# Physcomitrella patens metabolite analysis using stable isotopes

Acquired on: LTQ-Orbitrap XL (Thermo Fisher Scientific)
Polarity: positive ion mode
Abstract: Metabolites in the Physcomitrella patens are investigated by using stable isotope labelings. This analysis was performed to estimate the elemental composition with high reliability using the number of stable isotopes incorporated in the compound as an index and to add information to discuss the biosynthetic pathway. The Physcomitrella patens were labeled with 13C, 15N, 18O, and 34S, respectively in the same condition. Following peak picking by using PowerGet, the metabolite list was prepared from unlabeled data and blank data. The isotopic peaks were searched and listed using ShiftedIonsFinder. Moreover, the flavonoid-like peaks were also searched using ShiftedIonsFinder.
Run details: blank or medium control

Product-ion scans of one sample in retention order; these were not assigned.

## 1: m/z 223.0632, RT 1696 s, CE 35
184.053   38, 207.151   31, 209.068   999, 211.034   89

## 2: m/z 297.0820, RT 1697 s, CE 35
255.837   29, 279.130   52, 281.107   999

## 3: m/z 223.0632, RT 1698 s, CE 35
183.038   30, 207.087   999, 208.106   185, 209.053   104

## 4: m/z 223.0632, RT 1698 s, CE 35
183.030   115, 207.051   65, 208.099   999, 210.110   101

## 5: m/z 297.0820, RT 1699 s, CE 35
256.030   28, 279.184   34, 281.040   999

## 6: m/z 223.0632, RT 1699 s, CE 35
184.086   42, 207.166   22, 209.107   999, 211.119   101

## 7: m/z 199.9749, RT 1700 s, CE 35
158.999   999, 176.853   32

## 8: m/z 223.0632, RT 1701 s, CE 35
183.017   26, 207.076   999, 208.136   199, 209.075   94

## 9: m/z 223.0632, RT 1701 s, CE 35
183.016   111, 207.097   58, 208.098   999, 209.951   104

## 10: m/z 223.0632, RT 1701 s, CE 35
183.972   45, 207.049   22, 209.079   999, 211.058   88

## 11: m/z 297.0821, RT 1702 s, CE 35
279.277   40, 281.076   999

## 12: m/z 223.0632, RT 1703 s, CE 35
182.949   30, 207.092   999, 208.148   204, 209.056   92, 210.108   21

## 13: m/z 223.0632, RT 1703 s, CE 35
182.960   132, 208.100   999, 210.055   107

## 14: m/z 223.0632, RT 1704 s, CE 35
183.978   35, 207.095   29, 208.233   35, 209.124   999, 211.047   111

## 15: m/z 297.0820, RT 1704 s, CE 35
256.014   22, 279.203   41, 281.098   999

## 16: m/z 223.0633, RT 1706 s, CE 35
183.050   28, 207.132   999, 208.130   177, 209.030   99, 210.046   21

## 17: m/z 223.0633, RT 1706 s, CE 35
183.089   133, 207.113   65, 208.072   999, 210.129   92

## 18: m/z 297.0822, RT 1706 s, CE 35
281.137   999

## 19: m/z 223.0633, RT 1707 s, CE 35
184.178   32, 207.112   27, 209.087   999, 211.003   109

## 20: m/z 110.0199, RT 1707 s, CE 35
69.089   999, 104.017   530, 107.053   735, 108.113   122

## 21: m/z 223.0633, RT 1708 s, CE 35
183.085   33, 207.070   999, 208.047   189, 209.079   102, 210.036   21

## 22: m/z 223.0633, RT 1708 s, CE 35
183.047   122, 208.104   999, 210.132   89

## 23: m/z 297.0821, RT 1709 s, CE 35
255.975   22, 279.147   37, 281.057   999

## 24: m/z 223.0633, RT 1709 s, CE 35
184.031   35, 207.161   24, 209.075   999, 211.060   99

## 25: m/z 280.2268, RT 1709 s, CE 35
219.246   86, 249.055   88, 265.104   999, 267.154   20

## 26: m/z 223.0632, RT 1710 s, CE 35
183.080   22, 207.059   999, 208.081   191, 209.072   92

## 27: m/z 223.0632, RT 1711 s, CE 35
182.957   120, 207.095   68, 208.115   999, 210.120   101

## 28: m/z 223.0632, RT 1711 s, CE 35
184.017   50, 207.114   25, 209.047   999, 211.076   110

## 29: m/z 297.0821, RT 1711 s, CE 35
256.034   35, 279.299   39, 281.122   999

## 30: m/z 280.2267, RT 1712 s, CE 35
249.157   78, 265.094   999

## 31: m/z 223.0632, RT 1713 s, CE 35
182.971   28, 207.080   999, 208.072   188, 209.070   108, 210.030   20

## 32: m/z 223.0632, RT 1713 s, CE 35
182.940   111, 207.092   64, 208.073   999, 210.060   101

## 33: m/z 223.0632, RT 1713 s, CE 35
184.085   42, 207.146   25, 209.057   999, 211.108   108

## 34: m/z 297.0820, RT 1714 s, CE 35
256.012   36, 281.078   999

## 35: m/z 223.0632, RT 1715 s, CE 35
183.017   25, 207.076   999, 208.096   190, 209.065   104, 210.030   21

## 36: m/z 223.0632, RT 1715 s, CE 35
183.001   100, 208.001   999, 210.133   99

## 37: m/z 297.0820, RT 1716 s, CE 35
255.838   23, 279.213   37, 281.094   999

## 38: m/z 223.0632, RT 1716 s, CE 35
183.891   42, 209.041   999, 211.135   90

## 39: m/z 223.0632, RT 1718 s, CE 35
183.031   24, 207.050   999, 208.051   219, 209.087   101

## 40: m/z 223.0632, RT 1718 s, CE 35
183.045   124, 207.188   92, 208.089   999, 210.065   107

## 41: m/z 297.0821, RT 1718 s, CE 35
279.223   34, 281.087   999

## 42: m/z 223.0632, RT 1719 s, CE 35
183.999   38, 209.053   999, 211.057   105

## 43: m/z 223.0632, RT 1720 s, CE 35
207.105   999, 208.107   191, 209.065   99

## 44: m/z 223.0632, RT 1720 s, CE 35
182.985   110, 208.115   999, 210.025   91

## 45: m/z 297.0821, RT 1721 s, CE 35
279.238   34, 281.080   999

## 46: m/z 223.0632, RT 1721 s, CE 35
184.100   38, 208.235   31, 209.132   999, 211.019   94

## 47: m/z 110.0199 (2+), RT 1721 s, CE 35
89.650   999, 98.494   190

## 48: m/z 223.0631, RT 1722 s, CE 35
207.152   999, 208.136   193, 209.038   90

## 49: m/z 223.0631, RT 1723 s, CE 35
183.019   90, 208.149   999, 210.093   92

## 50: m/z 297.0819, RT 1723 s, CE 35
279.401   28, 281.094   999

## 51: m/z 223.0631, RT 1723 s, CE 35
184.120   31, 207.163   24, 209.085   999, 211.096   94

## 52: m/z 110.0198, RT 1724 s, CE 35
66.064   503, 67.052   335, 68.040   737, 104.877   437, 106.098   999,
106.958   658, 108.015   818

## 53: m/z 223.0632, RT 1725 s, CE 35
182.967   23, 207.098   999, 208.138   190, 209.096   106

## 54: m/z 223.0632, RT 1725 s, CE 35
183.062   90, 207.262   81, 208.092   999, 210.036   100

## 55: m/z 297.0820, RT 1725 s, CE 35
279.173   24, 281.113   999

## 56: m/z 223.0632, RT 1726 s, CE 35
184.002   28, 209.051   999, 210.973   101

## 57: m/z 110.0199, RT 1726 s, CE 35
68.050   614, 69.049   491, 105.059   669, 107.988   999

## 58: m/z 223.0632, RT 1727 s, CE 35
182.996   23, 207.141   999, 208.067   177, 209.037   94

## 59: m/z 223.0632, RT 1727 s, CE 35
183.045   96, 207.075   70, 208.093   999, 210.028   97

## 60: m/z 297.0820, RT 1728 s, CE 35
279.134   28, 281.125   999
